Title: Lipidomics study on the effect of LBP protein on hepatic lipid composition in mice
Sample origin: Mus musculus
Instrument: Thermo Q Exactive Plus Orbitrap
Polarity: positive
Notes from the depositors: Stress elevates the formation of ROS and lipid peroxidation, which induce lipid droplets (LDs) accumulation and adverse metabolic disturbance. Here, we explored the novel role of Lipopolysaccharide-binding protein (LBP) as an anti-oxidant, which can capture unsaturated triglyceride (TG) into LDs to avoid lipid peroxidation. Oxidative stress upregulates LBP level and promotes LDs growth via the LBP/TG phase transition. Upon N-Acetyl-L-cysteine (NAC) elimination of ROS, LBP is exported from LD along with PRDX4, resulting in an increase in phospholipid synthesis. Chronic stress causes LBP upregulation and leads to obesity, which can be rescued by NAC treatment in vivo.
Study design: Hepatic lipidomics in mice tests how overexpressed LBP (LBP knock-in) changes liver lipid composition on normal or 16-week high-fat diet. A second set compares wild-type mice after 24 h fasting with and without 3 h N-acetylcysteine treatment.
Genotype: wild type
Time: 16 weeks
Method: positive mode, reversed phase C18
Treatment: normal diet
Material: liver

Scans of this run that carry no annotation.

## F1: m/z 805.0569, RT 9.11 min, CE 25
```text
86.097,16.2
146.982,33.5
313.275,6.2
489.240,3.7
599.506,9.0
621.488,100.0
745.480,42.7
```

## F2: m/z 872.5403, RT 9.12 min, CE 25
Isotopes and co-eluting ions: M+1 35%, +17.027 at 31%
```text
86.097,13.7
146.982,19.9
313.275,6.0
489.241,2.8
526.334,3.9
599.507,10.1
621.488,91.1
745.481,63.6
804.555,100.0
```

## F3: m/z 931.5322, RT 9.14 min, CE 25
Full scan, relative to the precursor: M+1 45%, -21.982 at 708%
```text
86.097,2.5
146.983,2.9
268.981,2.9
286.953,2.4
286.991,100.0
305.000,6.1
305.983,3.2
465.235,2.0
485.206,3.3
647.507,3.0
653.557,2.1
654.558,3.6
931.532,88.0
```

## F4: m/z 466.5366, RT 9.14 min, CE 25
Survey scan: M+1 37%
```text
116.629,1.4
466.536,100.0
```

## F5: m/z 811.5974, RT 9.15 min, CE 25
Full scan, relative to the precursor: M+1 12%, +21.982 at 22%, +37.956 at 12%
```text
86.097,6.1
125.001,3.3
184.074,100.0
185.078,32.5
186.079,20.9
187.082,2.1
811.602,6.9
```

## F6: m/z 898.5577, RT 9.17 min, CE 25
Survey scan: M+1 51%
```text
86.097,13.2
146.982,23.5
339.290,4.0
489.238,2.2
526.333,3.6
625.523,8.1
647.504,100.0
771.497,56.9
830.570,98.7
```

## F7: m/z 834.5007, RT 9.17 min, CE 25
```text
86.097,5.6
120.967,4.0
125.001,2.4
167.980,4.1
184.074,100.0
185.077,2.1
207.999,26.9
373.214,3.1
487.224,3.5
506.264,2.3
552.248,4.4
627.537,3.3
649.518,10.7
791.463,2.0
834.501,58.9
```

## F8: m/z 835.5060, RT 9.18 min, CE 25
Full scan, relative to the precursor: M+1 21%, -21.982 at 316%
```text
86.097,5.9
120.967,4.0
125.001,2.4
167.980,2.7
184.074,100.0
185.078,9.1
207.999,27.6
209.002,2.2
628.540,3.1
650.524,9.6
835.503,33.4
```

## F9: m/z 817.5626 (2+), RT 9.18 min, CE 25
```text
86.097,5.0
146.982,5.4
184.074,100.0
621.490,10.7
641.522,2.2
647.504,9.7
745.484,6.6
758.573,38.2
759.577,8.2
771.502,6.3
804.552,8.0
830.572,6.2
```

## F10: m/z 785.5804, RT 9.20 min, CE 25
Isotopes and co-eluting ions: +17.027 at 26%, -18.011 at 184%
```text
86.097,9.4
125.000,2.0
184.074,100.0
185.078,29.1
186.079,18.7
187.082,2.8
478.331,6.2
502.331,19.1
785.582,7.5
```

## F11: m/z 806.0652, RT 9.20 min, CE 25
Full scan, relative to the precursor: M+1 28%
```text
86.097,31.8
95.086,3.2
146.982,78.0
184.074,26.5
313.275,4.2
314.279,3.2
575.508,7.1
597.488,31.0
598.490,7.3
600.510,8.2
621.489,15.6
622.492,100.0
647.504,39.6
648.506,13.3
721.481,18.6
722.486,6.7
745.483,3.6
746.485,50.4
771.497,19.1
772.497,5.6
780.555,22.9
781.557,6.3
```

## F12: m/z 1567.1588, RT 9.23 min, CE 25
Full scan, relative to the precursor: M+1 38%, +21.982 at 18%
```text
86.097,6.6
104.108,2.0
146.982,3.0
184.074,100.0
185.077,3.0
198.090,2.8
575.505,2.9
597.488,3.3
721.481,2.3
758.573,9.3
759.575,2.8
780.555,4.3
781.557,2.3
808.589,7.5
1187.324,2.2
```

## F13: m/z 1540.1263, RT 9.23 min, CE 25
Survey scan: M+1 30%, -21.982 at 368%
```text
86.097,32.9
86.726,3.6
86.837,3.5
146.982,70.4
184.074,21.3
198.090,10.8
465.240,3.4
575.505,17.9
576.509,13.7
597.487,73.3
598.491,56.7
599.494,7.4
721.480,51.8
722.484,46.1
723.487,6.9
758.572,2.2
772.588,3.3
773.591,2.9
780.554,99.3
781.557,100.0
782.562,18.0
1540.115,4.6
```

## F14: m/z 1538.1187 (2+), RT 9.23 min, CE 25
```text
86.097,9.8
86.725,3.3
146.982,14.7
198.090,4.0
575.505,7.2
597.488,38.7
721.480,40.6
772.588,3.7
780.554,100.0
1538.118,14.7
```

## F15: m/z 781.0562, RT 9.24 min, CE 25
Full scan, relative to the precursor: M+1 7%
```text
81.071,2.1
86.097,21.8
95.086,2.3
146.982,76.6
465.239,4.2
575.505,29.6
597.487,100.0
598.492,2.4
721.481,61.4
```

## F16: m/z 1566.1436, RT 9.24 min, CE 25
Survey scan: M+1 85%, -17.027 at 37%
```text
86.097,10.1
104.108,3.2
146.982,9.0
184.074,100.0
185.077,2.4
198.090,4.0
502.331,3.7
575.506,7.8
597.488,8.8
598.492,4.3
721.481,6.8
722.484,3.0
758.572,11.8
780.554,12.5
781.558,5.6
806.570,2.5
807.572,2.7
808.589,7.1
876.562,2.7
1186.822,5.3
1187.311,3.9
1566.143,3.1
```

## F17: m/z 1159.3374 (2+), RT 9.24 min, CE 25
```text
86.097,12.2
86.726,3.4
146.982,27.2
198.090,2.4
575.505,11.1
576.508,2.1
597.488,51.5
598.491,9.0
721.481,46.6
722.484,9.0
780.554,100.0
781.558,20.9
1538.123,4.9
1539.118,2.7
```

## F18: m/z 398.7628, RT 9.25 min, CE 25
```text
86.097,24.7
88.918,3.7
97.094,3.3
116.986,2.9
125.001,3.9
149.917,3.1
163.017,6.7
181.027,4.0
313.207,7.6
319.195,83.2
319.238,3.7
337.206,100.0
360.222,14.3
379.254,6.5
```

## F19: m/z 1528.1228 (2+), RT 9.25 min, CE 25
```text
86.097,36.0
146.982,7.6
184.074,97.9
198.090,62.7
478.331,36.4
502.331,100.0
503.334,16.5
575.505,16.5
597.487,15.4
721.480,16.5
758.572,23.4
759.576,8.1
772.587,11.6
780.550,51.1
781.553,18.2
1020.220,10.4
1020.720,13.3
1036.786,8.1
1148.349,25.6
1148.841,40.8
1149.330,18.9
1528.116,34.4
```

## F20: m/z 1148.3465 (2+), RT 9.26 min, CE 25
```text
86.097,10.7
146.982,11.0
184.074,100.0
198.090,3.1
478.331,7.1
502.331,17.8
503.334,2.1
575.505,6.8
597.488,22.0
598.491,3.9
721.481,20.8
722.481,4.3
758.573,25.9
759.575,5.5
780.554,48.3
781.557,11.2
1020.215,3.8
1020.719,3.9
1148.346,11.5
1516.151,3.9
1517.142,2.3
1538.124,2.4
```

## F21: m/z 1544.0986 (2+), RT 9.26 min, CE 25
```text
86.097,11.8
104.108,4.8
184.074,100.0
185.077,7.2
198.090,15.0
478.331,8.8
502.331,21.4
503.334,4.3
575.505,5.3
680.244,2.6
758.572,9.4
759.575,8.7
772.588,3.3
784.587,7.5
785.593,8.5
812.492,4.2
877.065,2.5
1164.324,14.2
1164.814,18.6
1165.300,6.7
1544.119,12.2
```

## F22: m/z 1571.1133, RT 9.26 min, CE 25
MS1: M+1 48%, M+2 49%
```text
86.097,6.8
146.982,6.5
184.074,100.0
185.077,3.2
198.090,2.6
502.332,2.7
575.506,2.8
597.488,6.3
598.492,3.7
721.481,4.7
722.486,2.8
758.573,20.9
759.576,5.9
780.555,8.9
781.558,4.9
842.527,2.8
843.531,2.2
```

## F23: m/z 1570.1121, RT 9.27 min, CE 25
```text
86.097,13.9
146.982,18.6
184.074,100.0
185.078,3.2
198.090,8.0
478.332,5.3
502.331,6.2
575.506,8.9
576.509,2.3
586.284,2.8
597.488,20.9
598.492,7.5
721.481,16.1
722.486,5.9
758.573,20.7
780.555,28.6
781.559,11.2
782.562,2.4
796.521,5.8
842.527,9.8
843.527,3.3
```

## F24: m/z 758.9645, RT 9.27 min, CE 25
```text
86.097,4.0
125.001,2.1
184.074,100.0
```

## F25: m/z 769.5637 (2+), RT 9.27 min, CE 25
```text
86.097,8.9
86.726,2.0
125.000,2.1
146.982,11.9
184.074,100.0
194.058,3.1
301.555,4.6
313.276,2.4
314.277,2.1
478.331,10.9
502.332,33.2
575.504,9.0
597.488,23.0
600.515,8.9
721.480,22.6
758.571,18.4
780.553,45.0
1036.775,4.2
```

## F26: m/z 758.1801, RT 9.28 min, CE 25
```text
168.050,3.8
184.074,100.0
189.139,4.0
439.006,3.7
472.135,4.0
605.724,4.4
749.069,4.3
```

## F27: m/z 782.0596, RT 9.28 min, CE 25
```text
81.071,2.0
86.097,25.6
87.101,3.3
95.086,2.7
146.982,92.7
147.986,5.1
465.239,2.9
466.243,2.8
575.506,5.4
576.509,30.6
597.488,16.8
598.491,100.0
599.495,2.4
721.482,6.7
722.484,62.9
```

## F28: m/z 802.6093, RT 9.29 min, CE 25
```text
86.097,8.4
144.897,2.5
184.074,100.0
367.197,2.4
478.332,2.7
502.330,6.1
575.510,2.9
758.574,15.4
```

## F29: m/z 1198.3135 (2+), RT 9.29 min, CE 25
```text
86.097,23.2
104.108,4.7
146.982,38.2
184.074,17.6
478.332,8.9
502.331,23.2
503.337,4.0
575.506,19.8
576.510,5.0
597.488,56.1
598.493,14.6
721.481,49.2
722.483,14.1
780.555,100.0
781.557,31.4
782.564,4.1
812.490,6.1
857.478,4.7
858.500,7.0
1198.316,12.4
1615.068,9.4
1616.063,15.3
```

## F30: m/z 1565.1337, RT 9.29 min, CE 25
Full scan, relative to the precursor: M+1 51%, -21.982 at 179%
```text
86.097,35.5
86.725,3.2
146.982,74.9
184.074,18.4
198.090,11.9
465.239,3.5
575.506,14.2
576.508,3.0
597.488,60.6
598.492,13.1
601.522,11.9
623.504,58.7
624.507,12.5
721.481,46.9
722.484,10.8
747.497,42.0
748.500,8.6
780.555,100.0
781.558,24.5
806.570,90.3
807.573,19.9
1565.129,6.8
```

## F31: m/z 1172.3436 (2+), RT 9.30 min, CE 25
```text
86.097,16.3
86.726,3.3
146.982,34.7
184.074,4.3
198.089,2.8
301.535,3.6
575.506,11.5
597.488,48.6
598.489,2.9
601.517,3.4
621.485,3.1
623.503,22.2
721.481,44.0
722.475,3.7
747.496,16.9
780.554,100.0
781.561,7.8
804.553,5.5
805.553,3.0
806.570,43.8
1538.097,3.6
1564.120,7.1
```

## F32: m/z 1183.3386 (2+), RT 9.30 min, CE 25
```text
86.097,30.0
146.982,36.5
184.074,18.0
198.090,8.6
478.330,20.8
479.334,4.5
502.331,51.9
503.337,12.2
575.506,19.4
576.506,7.2
597.488,57.1
598.491,21.5
721.481,50.1
722.484,18.9
780.554,100.0
781.556,54.1
782.552,6.4
826.547,17.5
827.555,10.8
1584.123,11.9
1585.117,28.1
1586.107,12.0
```

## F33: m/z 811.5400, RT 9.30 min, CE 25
```text
86.097,22.5
95.086,2.8
104.108,2.5
125.000,3.7
146.982,27.9
184.074,100.0
185.078,25.7
186.079,20.1
236.111,2.5
478.331,19.7
502.332,25.6
504.345,3.0
562.275,2.7
575.506,21.5
586.287,16.0
597.488,47.4
659.501,8.7
721.481,31.2
737.442,6.6
780.556,35.3
783.497,5.0
796.517,20.1
```

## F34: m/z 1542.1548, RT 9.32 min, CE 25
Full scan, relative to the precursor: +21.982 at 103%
```text
86.097,5.1
146.982,2.7
184.074,100.0
198.090,2.5
597.489,3.2
721.482,2.0
758.573,10.3
759.576,2.1
780.555,3.9
784.592,10.0
1542.149,3.0
```

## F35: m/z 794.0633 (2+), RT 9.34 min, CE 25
```text
86.097,33.1
146.982,98.4
184.074,26.4
185.077,3.9
465.243,5.5
575.505,14.1
576.508,5.2
597.488,73.5
598.492,18.1
601.522,15.4
604.543,9.8
623.505,77.1
624.508,19.1
652.542,4.7
721.481,59.5
722.486,13.9
747.497,54.0
748.500,16.9
780.554,100.0
781.558,28.7
806.570,92.9
807.572,28.9
```

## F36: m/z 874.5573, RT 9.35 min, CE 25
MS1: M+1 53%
```text
86.097,12.3
146.982,33.5
502.329,3.4
601.521,15.4
623.504,64.6
747.496,49.9
806.570,100.0
```

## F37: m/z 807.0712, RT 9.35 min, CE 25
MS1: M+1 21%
```text
81.071,2.1
86.097,23.0
95.086,2.2
146.982,74.4
184.074,15.2
465.240,4.1
601.521,26.1
623.503,100.0
747.496,54.6
```

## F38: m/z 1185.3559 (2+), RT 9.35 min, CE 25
```text
86.097,20.4
89.617,3.5
146.982,40.3
184.074,9.9
502.332,3.3
575.500,4.4
597.487,21.5
598.490,4.6
601.520,8.6
623.503,49.6
624.504,10.9
721.480,20.7
722.487,4.1
747.495,40.4
748.504,8.7
780.554,45.9
781.559,12.0
806.570,100.0
807.573,24.4
1564.071,4.8
1565.113,3.0
1590.116,3.8
```

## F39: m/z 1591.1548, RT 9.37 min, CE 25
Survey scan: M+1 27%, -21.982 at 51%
```text
86.097,24.8
89.616,3.6
146.982,44.5
184.074,17.9
198.089,6.3
301.551,2.7
597.487,3.2
601.520,14.3
602.523,4.0
621.489,2.3
623.504,69.3
624.507,13.5
721.480,2.0
747.496,49.5
748.501,9.5
780.554,3.2
784.479,2.9
785.478,2.0
798.596,3.0
806.570,100.0
807.573,24.5
```

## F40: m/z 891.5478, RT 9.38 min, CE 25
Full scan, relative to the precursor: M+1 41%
```text
75.946,2.7
86.097,15.6
145.970,2.4
146.982,33.7
465.241,2.8
588.706,2.7
601.519,11.8
623.503,60.5
747.496,44.3
764.469,3.3
780.540,3.7
784.480,3.1
806.569,100.0
807.566,4.3
823.544,6.2
```

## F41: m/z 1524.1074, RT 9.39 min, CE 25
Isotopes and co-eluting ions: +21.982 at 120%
```text
86.097,3.3
184.074,100.0
185.078,2.8
784.462,31.2
784.607,8.1
785.473,17.5
```

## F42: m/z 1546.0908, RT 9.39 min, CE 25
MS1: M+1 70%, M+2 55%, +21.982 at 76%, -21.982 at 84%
```text
86.097,17.9
146.982,39.1
184.074,38.6
185.078,3.4
463.224,3.4
465.240,3.4
528.249,5.7
597.489,10.3
598.491,6.2
599.499,4.8
601.521,13.0
621.489,5.2
623.503,58.9
721.481,6.6
722.488,4.8
747.496,45.6
780.554,12.1
781.555,8.1
782.562,4.9
784.487,87.3
785.490,3.8
806.569,100.0
```

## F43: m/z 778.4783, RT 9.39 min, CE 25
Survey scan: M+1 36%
```text
136.941,4.2
179.983,31.8
184.074,3.3
313.275,5.3
343.147,3.1
343.195,100.0
361.206,10.3
384.223,3.2
399.221,4.1
403.252,3.7
431.189,2.6
449.199,17.8
466.211,2.6
474.233,3.8
479.189,14.9
491.247,2.5
492.246,3.7
497.201,7.3
595.467,5.2
637.527,26.7
735.432,75.1
778.477,57.3
```

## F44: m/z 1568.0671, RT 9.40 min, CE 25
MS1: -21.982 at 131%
```text
86.097,26.5
89.616,3.2
146.982,60.3
184.074,62.7
465.242,2.9
597.486,9.2
601.521,17.8
602.526,3.0
623.504,86.7
624.507,18.2
721.481,8.6
747.496,60.1
748.500,12.7
780.553,12.5
781.563,3.5
784.465,22.4
784.613,5.1
785.476,5.1
806.570,100.0
807.573,24.0
814.534,3.7
1568.082,15.3
```

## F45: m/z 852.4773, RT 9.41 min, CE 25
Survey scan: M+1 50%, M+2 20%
```text
167.980,3.4
184.074,3.6
349.213,2.6
463.225,4.3
528.248,4.1
552.510,2.1
578.526,4.7
784.489,100.0
```

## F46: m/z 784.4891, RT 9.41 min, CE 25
```text
86.097,4.1
125.001,2.1
184.074,100.0
784.480,4.2
```

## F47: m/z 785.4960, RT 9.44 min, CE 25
```text
86.097,4.3
125.001,2.5
184.074,100.0
185.078,11.6
```

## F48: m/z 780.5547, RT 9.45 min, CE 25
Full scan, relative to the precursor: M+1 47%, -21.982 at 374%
```text
86.097,20.6
146.982,71.0
184.074,2.6
465.239,4.5
575.505,27.7
597.487,100.0
721.480,61.5
780.553,67.3
```

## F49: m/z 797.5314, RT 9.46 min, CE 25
```text
86.097,5.6
125.001,2.6
162.956,3.9
184.074,100.0
185.078,12.2
195.004,4.3
738.456,4.3
```

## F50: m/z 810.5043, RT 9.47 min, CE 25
```text
86.097,5.0
125.000,2.6
167.980,2.4
184.074,100.0
185.077,6.1
463.224,2.4
528.247,2.5
810.496,32.3
```

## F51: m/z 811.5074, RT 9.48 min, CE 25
```text
86.097,5.0
125.000,2.9
184.074,100.0
185.077,11.1
186.078,2.4
811.499,26.1
```

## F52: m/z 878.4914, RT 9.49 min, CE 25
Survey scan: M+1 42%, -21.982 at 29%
```text
90.053,3.5
167.980,3.4
184.074,2.1
463.228,3.7
506.263,2.8
528.248,4.1
577.522,4.1
578.524,6.9
604.541,3.7
791.453,3.4
810.505,100.0
878.489,2.6
```

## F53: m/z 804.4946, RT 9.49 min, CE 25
```text
86.098,15.9
146.982,35.4
179.983,24.5
184.074,9.1
313.275,5.1
339.292,4.3
343.196,41.2
444.222,3.9
457.203,19.0
462.212,3.7
475.216,66.4
479.188,13.1
498.227,5.5
500.248,4.1
517.260,4.2
599.502,8.4
621.372,4.4
621.488,100.0
663.473,3.7
745.338,3.8
745.480,45.7
761.451,38.2
```

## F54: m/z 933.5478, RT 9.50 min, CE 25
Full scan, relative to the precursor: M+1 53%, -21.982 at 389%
```text
268.980,2.2
286.991,100.0
305.001,5.1
465.240,2.6
487.223,2.5
627.291,2.7
649.272,2.1
933.548,93.3
```

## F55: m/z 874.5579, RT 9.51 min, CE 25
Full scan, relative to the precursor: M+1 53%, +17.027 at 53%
```text
86.097,13.2
146.982,31.8
491.255,2.8
575.502,2.4
601.523,16.5
623.504,69.5
747.497,52.0
747.652,2.1
806.570,100.0
```

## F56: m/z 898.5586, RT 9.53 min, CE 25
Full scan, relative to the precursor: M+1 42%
```text
86.097,18.8
101.932,2.3
146.982,24.1
438.050,2.1
623.504,2.7
625.517,10.3
647.504,100.0
762.493,4.2
771.497,60.2
830.570,94.1
```

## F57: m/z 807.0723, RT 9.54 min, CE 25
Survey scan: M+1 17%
```text
86.097,22.5
146.982,65.7
184.074,10.0
491.255,4.1
601.521,22.3
623.503,100.0
747.496,53.7
```

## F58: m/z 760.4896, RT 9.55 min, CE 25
```text
86.097,3.8
125.001,2.2
167.980,7.2
184.074,89.6
185.078,22.7
185.991,3.6
186.079,8.2
301.212,2.3
325.213,1.9
415.224,2.8
439.224,7.4
480.251,2.5
504.248,8.3
717.447,3.0
760.486,100.0
```

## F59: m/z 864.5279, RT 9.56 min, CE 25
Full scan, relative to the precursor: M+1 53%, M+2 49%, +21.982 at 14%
```text
86.098,11.6
146.982,26.3
184.074,4.7
601.526,14.0
623.505,58.0
747.496,44.6
806.570,100.0
864.522,5.2
```

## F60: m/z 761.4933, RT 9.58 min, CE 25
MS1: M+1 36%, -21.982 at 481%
```text
86.097,1.0
167.980,6.5
184.074,17.2
185.078,5.4
185.991,3.2
186.078,3.7
301.214,1.2
302.218,1.0
325.213,1.0
326.216,1.5
415.225,1.5
416.226,1.4
439.225,3.0
440.226,3.4
480.246,0.9
481.251,1.2
504.248,2.9
505.253,4.3
528.351,0.7
575.503,0.7
718.456,3.3
761.492,100.0
```
